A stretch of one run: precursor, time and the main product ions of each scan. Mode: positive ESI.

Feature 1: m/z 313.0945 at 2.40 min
-----
158.000|100,
313.094|13,
91.055|10,
294.181|8
-----

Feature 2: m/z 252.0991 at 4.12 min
-----
87.044|100,
192.078|26,
252.099|12,
182.207|5,
50.975|4
-----

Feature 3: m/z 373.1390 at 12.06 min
-----
226.070|100,
250.106|80,
124.039|15,
91.946|4
-----

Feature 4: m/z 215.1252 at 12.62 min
-----
215.125|100,
86.097|22,
128.107|20,
132.101|11,
57.948|5
-----

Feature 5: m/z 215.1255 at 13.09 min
-----
215.124|100,
86.097|20,
128.107|10,
63.307|5
-----

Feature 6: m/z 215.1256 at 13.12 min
-----
215.125|100,
132.101|18,
91.877|16,
86.097|15,
128.107|12
-----

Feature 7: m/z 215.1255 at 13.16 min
-----
215.125|100,
86.097|16,
128.107|11,
132.102|6,
159.936|5
-----

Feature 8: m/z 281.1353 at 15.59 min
-----
281.135|100,
193.043|15,
235.053|11,
186.172|4,
103.863|4
-----

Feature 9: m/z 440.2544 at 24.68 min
-----
381.216|100,
440.252|27,
422.177|10,
91.884|5
-----

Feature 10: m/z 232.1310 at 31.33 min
-----
232.130|100,
168.137|11,
126.888|3
-----

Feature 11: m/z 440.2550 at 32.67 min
-----
440.253|100,
408.230|17,
130.065|16,
278.107|14,
422.178|14,
332.183|7,
130.991|7,
106.861|6,
194.240|6,
83.882|6,
261.990|6,
59.979|5
-----

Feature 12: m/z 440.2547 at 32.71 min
-----
440.255|100,
408.228|14,
422.177|12,
130.065|10,
278.108|9,
398.142|7,
248.164|7,
177.065|7,
307.114|6,
152.159|5
-----

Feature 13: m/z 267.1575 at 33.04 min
-----
267.156|100,
149.133|19,
121.101|14,
177.128|7,
249.128|6
-----

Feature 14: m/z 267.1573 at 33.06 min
-----
267.156|100,
121.101|17,
149.133|17,
207.121|9,
249.130|8,
225.808|8,
211.071|8,
234.851|7,
65.952|6
-----

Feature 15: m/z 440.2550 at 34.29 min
-----
440.259|100,
408.226|11,
206.153|11,
422.246|7,
338.222|6,
110.097|6,
221.816|5,
290.278|5,
273.872|5
-----

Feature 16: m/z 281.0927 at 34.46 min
-----
164.034|100,
281.090|40,
263.048|26,
91.879|8,
263.077|7
-----

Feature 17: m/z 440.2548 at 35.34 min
-----
440.261|100,
233.189|12,
408.227|12,
390.216|6,
91.883|5,
206.154|5,
253.820|5,
422.209|4,
155.010|4,
119.052|4,
147.142|4,
244.747|3,
104.073|3,
131.827|3,
110.096|3,
55.942|3
-----

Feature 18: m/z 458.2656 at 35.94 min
-----
458.264|100,
175.086|15,
219.076|11,
426.239|7,
187.051|6,
149.836|5,
383.114|5,
59.050|5,
187.971|4,
71.006|4
-----

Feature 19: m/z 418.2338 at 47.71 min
-----
418.233|100,
375.228|14,
401.207|12,
357.217|11,
372.133|10,
390.146|9,
304.191|8,
407.972|6,
209.820|5,
75.003|5,
73.053|5
-----

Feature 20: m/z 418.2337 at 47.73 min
-----
418.233|100,
375.226|21,
401.206|12,
390.144|10,
259.169|10,
372.135|9,
111.125|6,
330.945|6,
125.930|6,
111.054|6,
77.883|5
-----

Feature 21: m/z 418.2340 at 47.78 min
-----
418.233|100,
375.228|17,
401.206|15,
304.190|9,
214.000|6,
104.948|5
-----

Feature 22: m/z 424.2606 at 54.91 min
-----
424.263|100,
110.097|15,
290.126|11,
392.231|10,
315.169|8,
225.862|7,
377.669|7,
378.253|6
-----

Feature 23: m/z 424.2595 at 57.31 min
-----
364.237|100,
392.231|63,
406.250|55,
337.225|54
-----

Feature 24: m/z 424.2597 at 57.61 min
-----
364.240|100,
392.232|86,
406.249|55,
374.221|51,
218.155|48,
239.781|39,
206.190|37,
59.910|34,
368.045|32,
119.925|31
-----

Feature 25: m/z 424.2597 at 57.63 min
-----
364.237|100,
392.232|71,
167.069|40,
157.038|40,
332.893|40,
218.152|40,
133.905|36
-----

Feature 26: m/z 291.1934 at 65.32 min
-----
291.192|100,
274.180|15,
246.186|12,
50.030|3
-----

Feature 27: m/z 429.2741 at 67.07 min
-----
175.086|100,
429.274|45,
231.076|15,
250.207|7,
267.906|5
-----

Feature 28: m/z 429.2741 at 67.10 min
-----
175.086|100,
429.275|47,
231.076|13,
110.868|6,
107.915|5
-----

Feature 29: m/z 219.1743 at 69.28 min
-----
219.174|100,
201.055|16,
173.059|12,
163.111|10,
201.164|7,
120.081|5,
149.096|5,
121.101|5,
177.127|4
-----

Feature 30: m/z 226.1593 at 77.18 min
-----
226.160|100,
208.133|13,
115.115|5,
50.987|4
-----

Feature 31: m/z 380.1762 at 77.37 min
-----
253.133|100,
380.175|33,
281.128|22,
76.105|3
-----

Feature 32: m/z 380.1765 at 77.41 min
-----
253.133|100,
380.175|28,
281.128|16,
235.122|11,
357.051|4
-----

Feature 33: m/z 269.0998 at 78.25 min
-----
269.099|100,
91.884|14,
241.066|13,
150.002|7,
130.016|7
-----

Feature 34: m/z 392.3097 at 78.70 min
-----
81.070|100,
83.086|86,
95.086|58,
97.102|44,
301.288|42,
319.298|40,
277.098|40,
310.125|35,
109.102|34,
71.086|30
-----

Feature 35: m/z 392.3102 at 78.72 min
-----
95.086|100,
97.102|96,
81.071|65,
284.010|56,
154.029|54,
236.786|52,
79.055|44
-----

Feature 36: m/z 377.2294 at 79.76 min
-----
57.071|100,
156.138|54,
100.076|13,
199.235|2
-----

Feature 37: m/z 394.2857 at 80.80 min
-----
394.284|100,
91.877|16,
161.933|9,
246.721|7
-----

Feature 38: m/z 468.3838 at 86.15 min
-----
468.383|100,
348.374|5,
204.870|5,
447.347|5,
172.978|4
-----

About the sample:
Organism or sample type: Streptomyces coelicolor
MS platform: Diones UltiMate 3000
Preparation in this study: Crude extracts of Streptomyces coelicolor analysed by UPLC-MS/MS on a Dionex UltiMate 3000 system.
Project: Streptomyces data August 2019
